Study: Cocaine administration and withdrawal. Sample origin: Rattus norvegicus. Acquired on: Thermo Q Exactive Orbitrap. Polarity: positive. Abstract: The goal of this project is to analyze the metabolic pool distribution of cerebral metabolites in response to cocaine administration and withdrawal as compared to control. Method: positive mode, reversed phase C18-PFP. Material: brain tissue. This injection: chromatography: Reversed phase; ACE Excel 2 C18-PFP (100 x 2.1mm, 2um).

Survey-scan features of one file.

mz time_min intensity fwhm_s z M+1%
958.7 0.63 7.7e4 4 1 73
254.0 0.63 7.7e4 1 - -
829.9 0.63 6.0e4 3 - -
913.1 0.63 5.7e4 3 - -
963.9 0.63 5.6e4 4 - -
870.3 0.63 5.6e4 2 1 81
899.7 0.63 5.0e4 1 - -
922.1 0.63 4.9e4 3 - -
740.7 0.63 4.9e4 4 - -
983.5 0.63 4.7e4 3 - -
854.4 0.63 4.5e4 3 - -
951.7 0.63 4.5e4 6 - -
861.2 0.63 4.4e4 5 - -
926.1 0.63 4.2e4 4 - -
727.4 0.63 4.2e4 3 - -
828.7 0.63 4.2e4 5 - -
972.9 0.63 4.2e4 3 - -
773.6 0.63 4.1e4 3 - -
842.4 0.63 4.1e4 4 - -
924.5 0.63 4.0e4 3 - -
995.2 0.63 4.0e4 4 - -
802.5 0.63 3.8e4 6 - -
910.1 0.63 3.8e4 3 - -
860.1 0.63 3.7e4 3 - -
114.2 0.63 3.4e4 1 - -
849.3 0.63 3.4e4 2 - -
668.1 0.63 3.3e4 4 - -
725.7 0.63 3.2e4 3 - -
318.2 0.64 1.2e5 1 - -
238.1 0.64 7.7e4 3 - -
245.2 0.64 6.0e4 2 - -
337.1 0.64 5.4e4 1 - -
222.2 0.64 4.6e4 2 - -
938.7 0.64 4.5e4 4 1 88
949.1 0.64 4.4e4 5 - -
937.1 0.64 3.2e4 1 - -
126.1 0.65 7.5e4 2 - -
312.7 0.65 6.5e4 3 - -
799.5 0.65 6.1e4 4 - -
230.9 0.65 6.0e4 1 - -
187.2 0.65 5.8e4 3 - -
164.9 0.65 5.5e4 1 - -
304.2 0.65 5.5e4 1 - -
928.1 0.65 4.9e4 5 - -
952.8 0.65 4.5e4 2 - -
862.5 0.65 4.3e4 1 - -
934.7 0.65 4.1e4 4 - -
925.0 0.65 3.9e4 6 - -
340.7 0.65 9.3e4 2 - -
269.4 0.65 8.7e4 2 - -
431.0 0.65 8.2e4 1 - -
653.6 0.65 5.6e4 3 - -
234.1 0.65 4.4e4 3 - -
108.2 0.65 3.6e4 4 - -
909.2 0.65 3.4e4 1 - -
386.2 0.65 3.2e4 1 - -
306.2 0.66 7.2e4 2 - -
242.0 0.66 5.3e4 3 - -
313.9 0.66 4.3e4 4 - -
273.1 0.66 1.2e5 2 1 24
362.7 0.66 1.2e5 2 - -
208.0 0.66 1.1e5 3 - -
130.2 0.66 6.7e4 3 - -
299.3 0.66 6.1e4 2 - -
370.2 0.66 3.5e4 3 - -
291.2 0.67 1.5e5 2 1 22
327.0 0.67 1.1e5 2 - -
180.0 0.67 7.3e4 2 - -
350.0 0.68 1.3e5 3 1 23
265.1 0.68 1.1e5 2 - -
249.2 0.68 7.9e4 3 - -
333.2 0.68 7.5e4 2 - -
174.2 0.68 5.3e4 4 - -
348.9 0.68 4.3e4 3 - -
319.2 0.68 3.9e4 4 - -
245.9 0.68 3.7e4 3 - -
357.0 0.68 1.5e5 2 1 22
241.1 0.68 1.2e5 2 - -
183.1 0.68 1.0e5 3 - -
319.9 0.68 9.7e4 3 1 28
332.0 0.68 9.7e4 2 - -
378.1 0.68 6.9e4 4 1 30
481.9 0.68 6.8e4 2 1 29
472.8 0.68 6.7e4 2 - -
339.1 0.68 6.6e4 3 - -
343.9 0.68 5.5e4 3 - -
367.2 0.68 4.4e4 2 - -
188.0 0.69 1.3e5 4 - -
202.0 0.69 9.6e4 3 - -
458.5 0.69 6.5e4 2 - -
376.4 0.69 6.4e4 2 - -
367.9 0.69 6.2e4 2 - -
383.8 0.69 6.2e4 2 1 25
268.2 0.69 6.0e4 4 - -
356.0 0.69 5.8e4 2 - -
359.0 0.69 4.9e4 2 - -
233.1 0.69 4.4e4 2 - -
338.1 0.69 4.0e4 3 - -
201.2 0.69 3.4e4 3 - -
197.0 0.70 8.6e4 2 - -
214.2 0.70 7.3e4 2 - -
352.9 0.70 7.2e4 2 - -
261.1 0.70 7.2e4 2 - -
159.1 0.70 6.7e4 2 - -
345.0 0.70 3.7e4 3 - -
368.9 0.70 3.2e4 2 - -
181.0 0.70 1.0e5 5 - -
247.1 0.70 9.5e4 3 - -
489.9 0.70 8.9e4 2 1 29
302.0 0.70 8.5e4 2 - -
223.1 0.70 6.1e4 6 - -
432.1 0.70 3.9e4 2 - -
455.0 0.70 3.8e4 2 - -
145.1 0.71 1.5e5 4 - -
522.7 0.71 7.8e4 2 - -
304.3 0.71 7.0e4 2 - -
262.1 0.71 6.2e4 2 - -
131.2 0.71 6.1e4 3 - -
123.2 0.71 3.9e4 3 - -
175.2 0.72 1.5e5 2 - -
196.0 0.72 1.4e5 2 - -
684.2 0.72 1.4e5 2 - -
666.8 0.72 1.1e5 1 1 32
342.9 0.72 8.7e4 4 - -
489.1 0.72 8.6e4 2 - -
182.0 0.72 7.1e4 3 - -
529.7 0.72 6.4e4 3 1 53
402.9 0.72 6.0e4 2 - -
796.8 0.72 5.3e4 3 - -
264.9 0.72 5.1e4 2 - -
787.6 0.72 4.8e4 3 - -
666.0 0.72 3.5e4 3 - -
161.2 0.72 3.5e4 2 - -
929.1 0.72 3.3e4 2 - -
328.1 0.72 1.2e5 2 - -
445.9 0.72 9.6e4 2 1 36
195.0 0.72 9.3e4 4 - -
715.9 0.72 7.1e4 1 1 33
374.2 0.72 6.3e4 6 - -
680.8 0.72 3.3e4 4 1 65
218.9 0.73 1.3e5 2 1 25
699.1 0.73 8.0e4 2 - -
649.0 0.73 3.4e4 3 - -
503.9 0.74 9.1e4 3 - -
799.5 0.74 6.2e4 2 - -
472.1 0.74 6.0e4 5 - -
177.0 0.74 1.1e5 2 - -
282.8 0.74 3.4e4 2 - -
302.9 0.74 3.3e4 2 - -
846.8 0.75 1.1e5 2 1 19
126.0 0.75 9.3e4 2 - -
620.0 0.75 7.7e4 2 1 25
863.4 0.75 5.2e4 3 - -
487.9 0.75 4.3e4 7 - -
239.1 0.76 4.2e4 5 - -
190.2 0.76 1.4e5 2 - -
112.0 0.76 6.9e4 8 - -
161.1 0.76 6.9e4 2 - -
152.4 0.76 5.4e4 4 - -
863.7 0.76 5.4e4 3 1 64
220.2 0.76 4.0e4 2 - -
238.1 0.77 1.2e5 4 - -
235.2 0.78 8.8e4 2 1 28
266.1 0.78 8.4e4 2 1 22
154.1 0.78 7.6e4 3 - -
369.8 0.78 5.9e4 1 - -
277.2 0.78 5.0e4 2 - -
137.2 0.78 4.9e4 3 - -
613.6 0.78 3.6e4 3 - -
200.2 0.78 3.6e4 3 - -
524.9 0.78 8.8e4 2 - -
606.7 0.78 7.4e4 2 - -
562.1 0.78 7.4e4 2 1 29
311.2 0.78 6.1e4 2 - -
401.0 0.78 4.7e4 2 - -
527.9 0.78 3.5e4 2 - -
224.1 0.78 3.4e4 11 - -
352.9 0.79 6.8e4 2 1 28
314.9 0.79 4.1e4 2 - -
491.7 0.79 3.8e4 2 - -
775.6 0.80 1.3e5 2 1 44
428.6 0.80 9.9e4 2 1 18
309.1 0.80 4.6e4 2 - -
400.1 0.80 3.4e4 3 - -
189.2 0.80 6.3e4 4 - -
155.1 0.80 3.6e4 5 - -
276.3 0.81 5.0e4 2 - -
757.9 0.81 4.6e4 4 - -
348.8 0.81 4.3e4 2 - -
203.1 0.82 1.2e5 2 - -
678.9 0.82 1.1e5 2 1 31
171.2 0.82 9.5e4 3 1 17
602.9 0.82 7.3e4 3 1 32
503.8 0.82 5.4e4 2 - -
325.1 0.82 4.2e4 3 - -
335.1 0.82 3.7e4 2 - -
577.3 0.82 3.5e4 2 - -
910.7 0.82 3.4e4 2 - -
990.6 0.82 3.4e4 2 - -
809.9 0.83 1.3e5 2 1 30
486.1 0.83 7.0e4 3 - -
473.0 0.83 4.2e4 3 - -
319.6 0.84 3.6e4 2 - -
123.1 0.85 1.2e5 2 - -
212.2 0.85 4.8e4 2 - -
246.2 0.85 3.9e4 3 - -
192.1 0.86 5.4e4 5 - -
322.0 0.86 4.9e4 2 1 29
343.1 0.86 4.1e4 2 - -
391.1 0.86 3.9e4 2 - -
351.2 0.87 6.9e4 2 1 22
130.2 0.87 5.2e4 2 - -
251.2 0.87 4.2e4 3 - -
129.2 0.88 8.8e4 2 - -
666.2 0.89 1.5e5 3 - -
648.9 0.89 8.0e4 2 1 31
764.7 0.89 7.0e4 2 1 30
267.1 0.89 8.0e4 2 1 20
180.1 0.90 6.1e4 11 - -
249.2 0.91 8.0e4 2 1 19
103.2 0.91 6.6e4 12 - -
143.2 0.91 5.4e4 3 - -
144.3 0.91 3.4e4 7 - -
337.1 0.91 3.4e4 2 1 23
391.1 0.91 5.4e4 2 1 28
212.1 0.91 4.1e4 2 - -
368.8 0.92 8.9e4 2 1 17
416.8 0.92 8.3e4 2 1 23
257.1 0.93 8.1e4 2 - -
167.1 0.93 4.1e4 10 - -
256.2 0.93 4.1e4 2 - -
154.1 0.94 1.3e5 2 - -
260.2 0.94 6.2e4 2 - -
348.2 0.94 4.3e4 2 1 21
247.2 0.94 3.2e4 2 - -
207.1 0.95 1.5e5 2 - -
209.3 0.95 8.2e4 4 - -
534.0 0.95 7.9e4 2 - -
177.3 0.95 5.5e4 4 - -
179.0 0.96 4.6e4 3 - -
304.4 0.96 3.7e4 2 - -
209.8 0.96 1.5e5 2 1 11
521.8 0.96 4.2e4 3 1 25
388.8 0.97 6.7e4 2 1 16
318.9 0.97 4.9e4 4 - -
297.7 0.97 3.2e4 1 - -
360.4 0.98 1.1e5 2 1 16
311.9 0.98 6.2e4 1 - -
265.1 0.98 4.8e4 2 1 30
263.0 0.98 3.6e4 4 - -
212.1 0.99 5.3e4 2 - -
425.1 0.99 4.0e4 2 1 25
233.1 0.99 3.6e4 3 - -
261.9 1.00 5.9e4 5 - -
157.2 1.00 5.6e4 2 - -
242.6 1.00 5.5e4 2 - -
108.2 1.00 3.2e4 2 - -
219.1 1.00 1.2e5 2 - -
946.0 1.00 6.5e4 2 1 40
286.1 1.00 4.7e4 3 - -
238.2 1.00 3.4e4 2 - -
148.1 1.02 7.6e4 4 - -
274.0 1.02 4.0e4 3 - -
164.1 1.02 3.6e4 5 - -
926.9 1.02 3.5e4 7 1 51
856.5 1.02 3.2e4 4 1 56
225.1 1.02 3.7e4 2 1 23
103.2 1.03 6.0e4 9 - -
648.7 1.04 4.0e4 6 - -
810.8 1.05 9.2e4 4 1 31
454.2 1.05 7.9e4 2 1 26
882.1 1.05 5.2e4 6 - -
227.6 1.05 1.0e5 2 - -
641.7 1.05 6.5e4 2 - -
855.8 1.05 4.0e4 2 - -
167.1 1.06 9.9e4 2 - -
845.3 1.06 9.9e4 5 - -
335.9 1.06 3.3e4 2 - -
203.2 1.07 9.4e4 2 - -
279.8 1.07 8.9e4 2 - -
168.1 1.07 5.5e4 7 - -
229.9 1.07 5.2e4 2 - -
313.9 1.07 3.5e4 3 - -
109.1 1.08 1.2e5 3 - -
108.3 1.08 8.6e4 3 - -
192.3 1.08 5.5e4 3 - -
996.0 1.09 6.9e4 3 - -
369.7 1.09 4.2e4 1 - -
919.6 1.09 3.6e4 2 - -
851.4 1.09 3.6e4 2 - -
839.4 1.10 6.1e4 2 - -
933.6 1.10 4.9e4 2 - -
671.2 1.10 4.4e4 1 - -
371.1 1.10 4.4e4 2 - -
925.3 1.10 4.0e4 2 - -
353.8 1.10 3.2e4 2 - -
671.8 1.10 6.3e4 2 - -
981.1 1.10 6.2e4 3 1 39
328.0 1.10 4.2e4 2 - -
503.6 1.10 3.6e4 3 - -
107.2 1.11 1.2e5 2 - -
487.9 1.11 1.0e5 1 - -
136.2 1.11 8.1e4 2 - -
655.7 1.11 8.1e4 2 - -
993.5 1.11 7.7e4 2 - -
909.1 1.11 5.1e4 1 - -
824.5 1.11 3.4e4 2 1 79
488.6 1.11 1.5e5 2 1 17
656.4 1.11 1.3e5 2 1 42
304.1 1.11 7.6e4 3 - -
212.8 1.11 7.4e4 1 - -
908.4 1.11 4.5e4 3 - -
301.8 1.12 1.3e5 1 1 19
653.2 1.12 1.0e5 2 - -
485.6 1.12 6.0e4 1 1 23
300.0 1.12 5.7e4 2 - -
899.6 1.12 3.4e4 1 - -
296.8 1.12 1.1e5 3 - -
133.2 1.12 6.1e4 2 - -
316.9 1.13 1.5e5 1 1 18
991.9 1.13 1.5e5 6 1 54
285.9 1.13 9.3e4 1 - -
261.2 1.13 7.0e4 2 - -
333.6 1.13 5.4e4 2 - -
294.0 1.13 3.8e4 2 - -
250.1 1.14 1.0e5 2 - -
415.8 1.14 7.9e4 2 1 29
454.1 1.14 7.9e4 5 1 49
262.2 1.14 7.3e4 2 1 21
297.9 1.14 4.9e4 3 - -
215.2 1.14 4.6e4 2 - -
289.0 1.14 4.5e4 1 - -
238.1 1.14 3.4e4 2 - -
273.0 1.14 7.1e4 2 - -
258.1 1.14 7.0e4 2 - -
224.2 1.14 6.1e4 8 - -
415.2 1.14 3.8e4 2 - -
275.2 1.14 3.4e4 2 - -
349.9 1.15 4.7e4 3 - -
113.2 1.15 4.2e4 5 - -
189.2 1.15 3.8e4 2 - -
88.2 1.16 6.1e4 4 - -
990.2 1.17 6.5e4 5 - -
80.3 1.17 5.1e4 4 - -
194.3 1.17 3.8e4 3 - -
210.0 1.19 3.5e4 8 - -
594.2 1.19 3.4e4 3 1 31
324.0 1.20 9.6e4 2 - -
286.4 1.20 4.5e4 2 - -
211.2 1.21 3.9e4 4 - -
372.0 1.21 3.3e4 2 - -
675.3 1.22 1.5e5 2 - -
666.5 1.22 8.8e4 2 1 66
657.8 1.22 1.0e5 3 - -
658.6 1.22 7.1e4 2 - -
648.7 1.22 4.5e4 3 - -
144.2 1.22 4.1e4 6 - -
685.3 1.22 3.6e4 3 - -
460.0 1.23 7.4e4 2 1 20
748.9 1.23 6.6e4 3 1 22
648.8 1.23 5.8e4 5 - -
325.0 1.23 5.7e4 3 - -
758.5 1.23 4.8e4 3 - -
318.4 1.23 4.1e4 2 - -
824.4 1.23 3.2e4 2 - -
346.2 1.24 1.4e5 2 1 17
729.9 1.24 9.9e4 2 1 42
811.8 1.24 5.7e4 2 1 25
341.9 1.24 5.6e4 3 - -
810.3 1.24 3.2e4 2 - -
837.1 1.25 1.3e5 3 1 37
837.8 1.25 1.0e5 3 - -
918.2 1.25 9.0e4 3 1 26
918.7 1.25 7.6e4 3 - -
972.9 1.25 5.8e4 5 1 79
991.3 1.25 5.5e4 2 - -
811.0 1.25 5.2e4 3 - -
999.5 1.25 4.5e4 4 - -
847.4 1.25 3.2e4 3 - -
904.4 1.25 1.2e5 2 1 63
895.9 1.25 7.1e4 1 1 81
360.2 1.25 6.1e4 2 - -
892.2 1.25 4.3e4 3 1 73
985.5 1.26 1.3e5 3 1 48
977.0 1.26 8.9e4 2 1 82
981.9 1.26 8.6e4 3 1 77
896.5 1.26 6.6e4 3 - -
990.4 1.27 6.1e4 4 - -
478.2 1.27 4.7e4 2 1 17
147.1 1.27 1.4e5 3 - -
269.2 1.27 8.5e4 1 - -
177.1 1.27 6.4e4 2 - -
205.2 1.27 4.8e4 3 - -
258.4 1.27 3.9e4 1 - -
332.1 1.28 1.5e5 3 1 19
330.8 1.28 5.9e4 2 - -
200.1 1.28 4.2e4 3 - -
442.1 1.28 3.8e4 5 1 30
387.2 1.29 1.1e5 2 1 21
353.6 1.29 1.1e5 4 - -
